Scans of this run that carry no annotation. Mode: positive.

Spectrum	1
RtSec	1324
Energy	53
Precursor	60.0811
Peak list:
- 60.0811,100.0
- 60.0446,4.8
- 60.0560,2.0
END

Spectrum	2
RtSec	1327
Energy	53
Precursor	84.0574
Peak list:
- 56.0498,100.0
- 66.8868,33.8
- 51.9880,33.7
- 71.9148,31.6
- 63.9914,28.7
END

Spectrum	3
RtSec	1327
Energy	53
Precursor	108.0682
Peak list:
- 62.9998,100.0
- 64.7883,30.3
END

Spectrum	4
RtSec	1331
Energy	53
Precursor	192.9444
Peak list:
- 152.0652,100.0
- 92.0026,99.9
- 140.6221,60.2
- 70.5562,49.0
- 126.7673,45.6
END

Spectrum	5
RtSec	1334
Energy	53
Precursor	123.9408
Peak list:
- 77.0913,100.0
- 92.0045,60.3
- 84.9018,50.8
END

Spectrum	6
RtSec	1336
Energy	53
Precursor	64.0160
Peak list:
- 64.0182,100.0
- 52.9161,68.0
- 61.1345,67.6
END

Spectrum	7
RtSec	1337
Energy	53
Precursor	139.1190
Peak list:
- 92.1104,100.0
- 85.5525,38.9
- 98.5979,37.1
- 94.9807,36.7
- 61.5140,36.1
- 63.4846,27.9
END

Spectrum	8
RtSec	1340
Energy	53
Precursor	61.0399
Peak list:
- 61.0399,100.0
- 58.5845,13.4
- 52.8305,11.7
- 53.0314,11.0
- 52.2534,10.6
END

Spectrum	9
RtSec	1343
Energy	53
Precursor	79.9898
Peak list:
- 53.0218,100.0
- 61.4457,76.2
- 63.2144,70.7
END

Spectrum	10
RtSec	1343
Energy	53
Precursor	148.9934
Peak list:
- 137.9234,100.0
- 99.9011,96.7
- 112.2030,87.1
- 85.5010,84.2
- 59.9185,83.9
- 60.3804,72.3
END

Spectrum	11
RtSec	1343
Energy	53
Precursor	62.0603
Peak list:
- 62.0603,100.0
- 56.4861,12.2
END

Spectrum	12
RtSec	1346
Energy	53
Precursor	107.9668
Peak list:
- 63.0000,100.0
- 72.0810,47.5
END

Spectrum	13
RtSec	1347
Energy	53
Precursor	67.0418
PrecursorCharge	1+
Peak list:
- 61.0722,100.0
- 62.9190,91.0
- 57.7041,90.8
- 54.5710,88.6
- 58.5077,87.6
- 56.0892,86.1
- 55.3642,85.9
END

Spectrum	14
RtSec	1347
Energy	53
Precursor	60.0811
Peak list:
- 60.0811,100.0
- 60.0447,5.7
- 60.0559,2.8
END

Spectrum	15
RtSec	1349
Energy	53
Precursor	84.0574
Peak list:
- 56.0498,100.0
- 77.9106,41.0
- 63.0017,38.6
END

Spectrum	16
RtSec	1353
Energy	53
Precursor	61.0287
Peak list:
- 61.0288,100.0
- 55.8590,32.2
- 53.6084,31.2
- 51.9768,28.1
END

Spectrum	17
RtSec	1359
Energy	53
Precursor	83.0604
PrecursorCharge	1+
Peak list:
- 83.0605,100.0
- 81.1997,12.3
END

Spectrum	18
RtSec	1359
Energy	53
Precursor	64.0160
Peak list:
- 64.0185,100.0
- 61.0121,57.9
- 51.4996,48.2
END

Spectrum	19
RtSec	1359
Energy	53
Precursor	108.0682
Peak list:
- 92.0028,100.0
- 62.9998,76.9
- 65.9825,27.5
- 92.9929,25.5
- 60.0833,24.5
- 73.0213,24.0
END

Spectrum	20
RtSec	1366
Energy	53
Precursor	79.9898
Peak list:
- 57.5462,100.0
- 64.4985,99.6
- 55.7478,95.8
- 55.7438,93.5
- 50.3972,85.4
END

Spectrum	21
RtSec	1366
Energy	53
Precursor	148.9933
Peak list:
- 132.9903,100.0
- 124.0258,94.7
- 89.9685,87.8
- 102.1148,84.0
END

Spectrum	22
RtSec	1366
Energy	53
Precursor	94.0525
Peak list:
- 68.1516,100.0
- 67.3775,94.3
- 71.1048,89.5
- 64.4370,88.0
- 62.9084,85.5
END

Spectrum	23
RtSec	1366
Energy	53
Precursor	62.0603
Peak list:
- 62.0603,100.0
END

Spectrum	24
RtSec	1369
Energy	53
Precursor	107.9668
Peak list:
- 62.9997,100.0
- 78.1405,28.7
- 86.3812,27.9
- 58.9591,25.2
END

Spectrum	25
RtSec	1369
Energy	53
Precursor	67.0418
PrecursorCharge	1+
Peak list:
- 65.5065,100.0
- 59.5898,85.8
- 57.7394,85.2
END

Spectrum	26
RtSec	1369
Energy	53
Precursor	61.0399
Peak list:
- 61.0400,100.0
- 51.3705,9.9
- 58.8159,9.7
- 57.6040,9.6
END

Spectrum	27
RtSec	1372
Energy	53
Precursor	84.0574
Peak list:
- 56.0499,100.0
- 76.9523,63.1
- 75.0630,46.8
- 54.9083,46.5
- 66.0669,44.5
END

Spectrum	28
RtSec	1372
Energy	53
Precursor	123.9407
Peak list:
- 77.0914,100.0
- 83.0607,34.4
- 111.0857,34.1
- 59.0368,29.1
END

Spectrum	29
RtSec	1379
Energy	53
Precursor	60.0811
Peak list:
- 60.0811,100.0
- 60.0447,5.9
- 60.0559,2.8
- 59.0729,0.6
END

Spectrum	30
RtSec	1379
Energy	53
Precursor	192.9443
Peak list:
- 152.0644,100.0
- 172.8510,83.7
- 92.9149,81.3
- 147.1693,77.8
END

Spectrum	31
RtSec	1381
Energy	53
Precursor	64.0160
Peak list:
- 64.0183,100.0
- 59.4104,30.0
END

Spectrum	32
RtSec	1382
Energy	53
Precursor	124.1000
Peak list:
- 77.0912,100.0
- 59.0680,22.9
- 80.0492,21.6
- 79.8920,14.5
END

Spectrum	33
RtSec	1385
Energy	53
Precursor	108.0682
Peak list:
- 62.9999,100.0
- 92.0040,50.1
- 64.0475,38.2
END

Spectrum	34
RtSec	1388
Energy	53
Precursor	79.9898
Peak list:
- 61.1880,100.0
- 77.3641,84.6
- 54.0122,81.8
END

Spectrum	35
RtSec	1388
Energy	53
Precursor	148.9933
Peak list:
- 107.9669,100.0
- 136.4208,80.6
- 70.5139,79.0
- 74.2268,78.2
- 71.1188,77.5
- 63.6626,73.6
- 52.4227,72.2
- 89.1504,71.8
END

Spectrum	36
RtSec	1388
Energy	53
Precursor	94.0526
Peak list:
- 92.0047,100.0
- 92.0251,99.2
- 72.9194,86.8
- 69.8838,77.2
END

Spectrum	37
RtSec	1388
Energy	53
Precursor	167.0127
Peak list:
- 121.0843,100.0
- 56.9652,31.9
- 141.8141,30.5
END

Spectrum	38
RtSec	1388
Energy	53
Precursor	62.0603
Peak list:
- 62.0604,100.0
- 60.7986,10.3
END

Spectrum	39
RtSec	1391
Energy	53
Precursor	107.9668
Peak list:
- 62.9998,100.0
- 92.0024,40.1
- 51.9311,26.8
END

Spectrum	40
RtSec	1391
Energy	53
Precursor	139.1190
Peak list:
- 92.1102,100.0
- 92.0018,50.5
- 83.9751,14.0
END

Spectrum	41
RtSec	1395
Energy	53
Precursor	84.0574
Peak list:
- 56.0498,100.0
- 80.8971,51.8
- 84.0556,48.2
END

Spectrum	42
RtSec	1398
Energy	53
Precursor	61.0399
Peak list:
- 61.0399,100.0
- 61.0843,76.5
- 61.0285,32.7
END

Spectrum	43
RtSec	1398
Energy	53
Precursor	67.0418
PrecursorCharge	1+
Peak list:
- 67.0292,100.0
- 66.0340,80.7
END

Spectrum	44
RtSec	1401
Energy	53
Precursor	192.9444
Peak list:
- 92.0030,100.0
- 119.5598,86.8
- 119.7212,76.3
- 69.6702,74.3
- 96.2614,71.0
- 82.3968,67.3
- 144.4161,66.1
- 62.3416,63.3
END

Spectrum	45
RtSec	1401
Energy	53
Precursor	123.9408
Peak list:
- 77.0914,100.0
- 59.0678,29.7
END

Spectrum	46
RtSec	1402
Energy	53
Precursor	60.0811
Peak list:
- 60.0811,100.0
- 60.0447,6.5
- 60.0560,2.2
END

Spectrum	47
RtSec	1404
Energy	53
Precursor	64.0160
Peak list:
- 64.0185,100.0
- 61.6397,72.5
END

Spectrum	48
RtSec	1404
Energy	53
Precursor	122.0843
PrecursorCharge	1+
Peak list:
- 77.0913,100.0
- 59.0680,23.0
- 81.0529,8.3
- 105.9845,5.0
END

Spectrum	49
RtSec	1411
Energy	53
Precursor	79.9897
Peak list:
- 63.0547,100.0
- 54.5429,98.7
END

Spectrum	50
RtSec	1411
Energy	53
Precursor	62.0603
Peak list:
- 62.0603,100.0
- 57.7181,11.2
END

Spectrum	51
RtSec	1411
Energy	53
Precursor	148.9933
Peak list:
- 107.9671,100.0
- 60.0043,49.4
- 78.0535,47.5
END

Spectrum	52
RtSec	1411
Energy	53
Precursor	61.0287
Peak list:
- 61.0287,100.0
- 52.8773,18.0
END

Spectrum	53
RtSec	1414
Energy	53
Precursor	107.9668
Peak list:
- 62.9998,100.0
- 67.6976,29.2
- 100.6037,24.4
- 61.5457,21.0
END

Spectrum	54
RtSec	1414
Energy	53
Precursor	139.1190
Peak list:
- 92.1106,100.0
- 92.0045,51.7
- 93.0446,22.3
- 91.9992,21.6
END

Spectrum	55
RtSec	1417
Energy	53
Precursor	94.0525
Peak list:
- 52.0186,100.0
- 56.6310,84.6
- 63.2126,76.3
- 57.6183,71.6
- 56.4040,71.0
- 54.1669,66.8
END

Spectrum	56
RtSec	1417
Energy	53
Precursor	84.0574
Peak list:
- 56.0498,100.0
- 66.9374,31.5
- 57.8925,31.4
END

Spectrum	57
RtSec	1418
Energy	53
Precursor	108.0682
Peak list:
- 62.9999,100.0
- 100.6970,30.2
- 79.4597,29.7
- 79.7908,28.9
- 58.7988,24.4
- 79.6036,24.3
END

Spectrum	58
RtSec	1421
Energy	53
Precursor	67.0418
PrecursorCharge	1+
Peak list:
- 55.8712,100.0
- 52.8566,89.8
END

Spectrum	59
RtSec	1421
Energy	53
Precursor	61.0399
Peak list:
- 61.0399,100.0
- 51.7310,9.1
END

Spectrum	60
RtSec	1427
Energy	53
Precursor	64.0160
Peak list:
- 64.0182,100.0
- 55.4587,79.0
- 51.8215,75.2
END

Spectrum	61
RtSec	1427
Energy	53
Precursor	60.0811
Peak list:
- 60.0811,100.0
- 60.0446,5.1
- 60.0560,2.7
END

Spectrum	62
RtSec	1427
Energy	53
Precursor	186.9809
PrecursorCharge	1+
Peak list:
- 70.0652,100.0
- 92.0048,70.0
- 59.9306,66.8
- 96.0386,57.6
END

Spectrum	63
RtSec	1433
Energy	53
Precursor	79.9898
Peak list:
- 57.9186,100.0
- 70.9109,86.5
END

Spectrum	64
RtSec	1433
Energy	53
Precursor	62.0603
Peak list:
- 62.0604,100.0
END

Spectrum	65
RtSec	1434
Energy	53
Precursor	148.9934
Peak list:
- 92.0027,100.0
- 134.2287,80.6
- 126.9268,79.5
- 122.4716,76.7
- 75.6394,75.1
- 80.8230,73.6
- 60.2800,69.3
- 68.7355,62.1
- 70.2833,59.1
END

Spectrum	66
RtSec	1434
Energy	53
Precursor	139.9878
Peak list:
- 96.0447,100.0
- 92.0025,88.5
- 51.8988,59.9
- 51.9189,59.0
END

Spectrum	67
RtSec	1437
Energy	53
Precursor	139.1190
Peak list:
- 92.1104,100.0
- 92.0027,57.9
END

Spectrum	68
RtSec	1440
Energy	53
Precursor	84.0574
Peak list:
- 56.0498,100.0
- 74.1584,31.2
- 78.4574,29.0
- 53.3367,28.1
- 56.4260,25.6
- 56.4838,23.6
END

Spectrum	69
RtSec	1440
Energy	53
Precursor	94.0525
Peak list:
- 52.0186,100.0
- 71.3034,63.7
- 63.9776,63.5
- 57.4494,58.7
- 60.9174,49.7
- 77.3556,47.2
END

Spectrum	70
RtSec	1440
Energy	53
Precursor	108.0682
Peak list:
- 63.0000,100.0
- 57.4211,28.7
- 67.4844,28.7
- 72.7185,27.6
- 67.7685,27.1
- 84.4421,25.5
- 54.2017,24.6
- 59.5770,24.6
END

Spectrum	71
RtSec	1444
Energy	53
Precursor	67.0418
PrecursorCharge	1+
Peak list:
- 63.6592,100.0
- 60.9955,98.6
END

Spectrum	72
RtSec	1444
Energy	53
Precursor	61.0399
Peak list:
- 61.0399,100.0
- 61.0845,77.3
- 61.0287,51.8
END

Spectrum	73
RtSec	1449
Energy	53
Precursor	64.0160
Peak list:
- 64.0184,100.0
- 60.9714,53.2
- 60.5327,45.2
- 57.2020,43.1
- 56.2378,42.4
- 54.0536,38.3
END

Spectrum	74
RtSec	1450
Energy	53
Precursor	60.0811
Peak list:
- 60.0811,100.0
- 60.0447,6.0
- 60.0560,2.5
END

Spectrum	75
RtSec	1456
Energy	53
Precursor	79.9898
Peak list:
- 56.3209,100.0
- 68.0743,86.0
- 71.8176,81.6
- 53.9133,71.6
- 50.5219,71.1
END

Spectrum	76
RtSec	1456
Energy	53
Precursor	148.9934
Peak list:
- 125.5987,100.0
- 89.4443,98.7
- 68.5362,94.8
- 74.8237,90.6
- 66.1562,88.0
- 68.5224,84.7
- 77.9103,83.5
- 88.2698,83.2
- 68.4374,81.7
- 55.6836,80.7
- 64.5673,75.1
END

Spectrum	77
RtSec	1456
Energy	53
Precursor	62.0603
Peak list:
- 62.0603,100.0
- 61.9264,15.2
END

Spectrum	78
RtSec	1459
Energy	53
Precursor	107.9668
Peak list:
- 62.9998,100.0
- 72.0809,50.6
- 93.7100,41.0
- 58.3573,33.4
END

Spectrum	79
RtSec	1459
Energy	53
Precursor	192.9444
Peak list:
- 152.0650,100.0
- 181.4273,73.0
- 104.5809,70.8
- 119.4247,69.4
- 184.6064,66.3
- 99.8112,66.3
- 155.6094,64.3
- 150.7001,62.8
- 125.7123,62.6
- 188.0472,62.6
- 92.0038,60.9
END

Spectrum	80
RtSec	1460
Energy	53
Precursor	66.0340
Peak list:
- 66.0341,100.0
- 60.8050,5.0
END

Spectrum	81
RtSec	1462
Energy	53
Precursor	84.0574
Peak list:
- 56.0498,100.0
- 72.5918,39.7
- 58.2516,36.3
END

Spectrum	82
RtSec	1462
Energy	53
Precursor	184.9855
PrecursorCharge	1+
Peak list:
- 61.9281,100.0
- 115.0730,99.1
- 132.1000,98.2
- 182.1011,95.7
END

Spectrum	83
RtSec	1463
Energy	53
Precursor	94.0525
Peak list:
- 53.0264,100.0
- 92.0015,89.4
- 75.1002,59.7
END

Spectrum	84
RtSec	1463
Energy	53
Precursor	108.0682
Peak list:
- 62.9999,100.0
- 86.4917,38.7
- 99.4979,38.5
- 53.3012,34.7
END

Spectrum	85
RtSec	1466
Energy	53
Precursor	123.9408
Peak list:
- 77.0914,100.0
- 116.8914,33.0
- 59.0680,29.4
- 103.1327,28.2
END

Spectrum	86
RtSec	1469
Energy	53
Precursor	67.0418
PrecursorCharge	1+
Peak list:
- 62.1247,100.0
- 55.8198,99.0
- 53.6172,83.2
END

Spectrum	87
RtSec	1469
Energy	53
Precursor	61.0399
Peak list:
- 61.0399,100.0
- 55.5166,10.9
- 50.8255,9.4
END

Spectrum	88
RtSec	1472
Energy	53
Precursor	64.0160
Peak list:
- 54.2410,100.0
END

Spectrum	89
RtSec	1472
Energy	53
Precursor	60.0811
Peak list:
- 60.0811,100.0
- 60.0447,6.4
- 60.0559,2.5
END

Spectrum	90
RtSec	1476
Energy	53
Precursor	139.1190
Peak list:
- 92.1103,100.0
- 92.0014,25.7
- 70.9238,23.6
- 58.0179,22.4
END

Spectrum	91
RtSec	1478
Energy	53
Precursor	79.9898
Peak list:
- 57.6529,100.0
- 63.4275,99.6
- 61.4751,97.7
- 59.9431,95.7
END

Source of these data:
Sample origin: Mus musculus
Instrument: Thermo Q Exactive Orbitrap
Preparation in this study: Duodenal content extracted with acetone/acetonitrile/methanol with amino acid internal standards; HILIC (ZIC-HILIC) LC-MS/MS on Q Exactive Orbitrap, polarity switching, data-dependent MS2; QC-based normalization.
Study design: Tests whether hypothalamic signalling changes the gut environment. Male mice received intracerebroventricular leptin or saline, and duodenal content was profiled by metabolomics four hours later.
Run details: dose: 3 µg per mouse; time: 4 h after injection; treatment: intracerebroventricular leptin; material: duodenum intestinal content
Data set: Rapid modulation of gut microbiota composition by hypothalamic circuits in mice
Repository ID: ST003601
